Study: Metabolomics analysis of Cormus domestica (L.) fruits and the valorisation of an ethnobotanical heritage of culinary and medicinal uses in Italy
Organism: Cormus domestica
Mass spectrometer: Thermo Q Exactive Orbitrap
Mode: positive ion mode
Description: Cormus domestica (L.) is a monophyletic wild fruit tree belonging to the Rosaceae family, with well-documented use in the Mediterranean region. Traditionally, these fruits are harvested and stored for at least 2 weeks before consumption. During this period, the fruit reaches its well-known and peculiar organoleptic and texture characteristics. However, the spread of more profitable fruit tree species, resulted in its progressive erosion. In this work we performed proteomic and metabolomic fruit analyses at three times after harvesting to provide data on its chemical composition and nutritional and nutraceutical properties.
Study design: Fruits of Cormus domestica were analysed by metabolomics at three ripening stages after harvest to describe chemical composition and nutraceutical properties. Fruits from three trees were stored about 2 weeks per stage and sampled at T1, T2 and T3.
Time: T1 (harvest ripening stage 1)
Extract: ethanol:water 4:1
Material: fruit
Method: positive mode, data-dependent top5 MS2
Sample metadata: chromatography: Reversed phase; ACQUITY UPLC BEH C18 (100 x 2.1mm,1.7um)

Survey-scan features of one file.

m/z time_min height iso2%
250.1775 10.86 2.2e6 -
475.4119 10.87 1.6e6 -
503.4066 10.87 9.7e5 -
406.3286 10.89 1.6e6 -
141.9583 10.89 1.1e6 -
323.2555 10.90 2.0e6 -
305.2449 10.90 1.6e6 -
377.2114 10.90 9.3e5 -
339.2868 10.91 1.0e6 -
367.2816 10.92 1.5e6 -
595.2851 10.92 6.4e5 -
204.0558 10.94 3.8e6 -
417.3698 10.94 3.0e6 -
351.2867 10.94 7.5e5 -
349.2710 10.95 1.9e6 -
149.0071 10.95 5.4e5 -
327.2205 10.98 2.5e6 -
447.3805 10.98 1.9e6 -
429.2761 10.98 1.2e6 -
491.4068 10.98 1.1e6 -
408.3468 10.98 9.5e5 -
436.3781 10.98 7.2e5 -
508.5813 10.99 1.9e6 -
507.3652 10.99 7.3e5 -
149.0061 10.99 6.2e5 -
539.3913 10.99 6.0e5 -
141.9584 11.01 1.3e6 -
487.4119 11.01 1.2e6 -
529.2510 11.01 6.6e5 -
353.2360 11.02 2.0e6 -
103.3152 11.03 1.4e6 -
691.4174 11.03 6.4e5 -
279.1590 11.04 5.1e6 -
475.2361 11.04 4.4e6 -
422.3262 11.04 2.2e6 -
121.0282 11.04 1.8e6 -
507.2658 11.04 1.7e6 -
499.2026 11.04 1.7e6 -
478.3881 11.04 1.1e6 -
197.1282 11.04 5.3e5 -
439.3568 11.06 6.4e6 -
455.2676 11.06 5.7e6 -
430.3886 11.06 4.3e6 -
259.1902 11.06 4.0e6 -
147.0649 11.06 2.4e6 -
479.2340 11.06 2.1e6 -
143.0701 11.06 2.0e6 -
402.3577 11.06 1.7e6 -
101.0596 11.06 1.0e6 -
671.4488 11.06 6.3e5 -
255.2316 11.06 5.8e5 -
391.2276 11.07 8.4e5 -
693.4909 11.08 4.2e6 -
517.3860 11.10 6.9e6 -
605.4384 11.10 6.8e6 -
473.3598 11.10 2.5e6 -
536.6123 11.10 2.2e6 -
548.6125 11.10 1.0e6 -
449.2890 11.11 6.4e6 -
358.3077 11.11 1.7e6 -
338.3413 11.11 1.2e6 -
407.3129 11.11 1.1e6 -
487.2451 11.11 9.8e5 -
338.2838 11.12 1.1e6 -
104.1068 11.15 2.3e6 -
149.0057 11.15 6.9e5 -
545.4537 11.15 5.4e5 -
149.0230 11.16 2.6e6 -
481.3493 11.16 6.4e5 -
391.3175 11.16 5.5e5 -
141.9583 11.18 1.2e6 -
205.0567 11.18 7.9e5 -
429.3336 11.19 1.3e6 -
324.3258 11.20 4.1e6 -
346.3077 11.20 3.4e6 -
149.0061 11.20 6.8e5 -
141.9584 11.22 1.2e6 -
334.3077 11.26 2.0e6 -
312.3259 11.26 1.9e6 -
485.3597 11.26 1.7e6 -
350.3415 11.26 1.3e6 -
489.4273 11.26 1.1e6 -
509.2851 11.26 6.1e5 -
135.0025 11.26 5.3e5 -
133.0646 11.27 3.1e6 -
478.3887 11.27 2.6e6 -
464.3730 11.27 2.1e6 -
457.2710 11.27 1.9e6 -
831.5740 11.27 7.4e5 -
492.4041 11.27 7.4e5 -
859.6049 11.27 6.0e5 -
116.9814 11.27 5.8e5 -
811.6055 11.27 5.7e5 -
376.2973 11.31 3.4e6 -
383.3992 11.31 3.3e6 -
579.4226 11.31 1.8e6 -
162.9915 11.31 9.5e5 -
441.3723 11.32 3.3e6 -
997.6934 11.34 6.9e5 -
455.3127 11.35 3.9e6 -
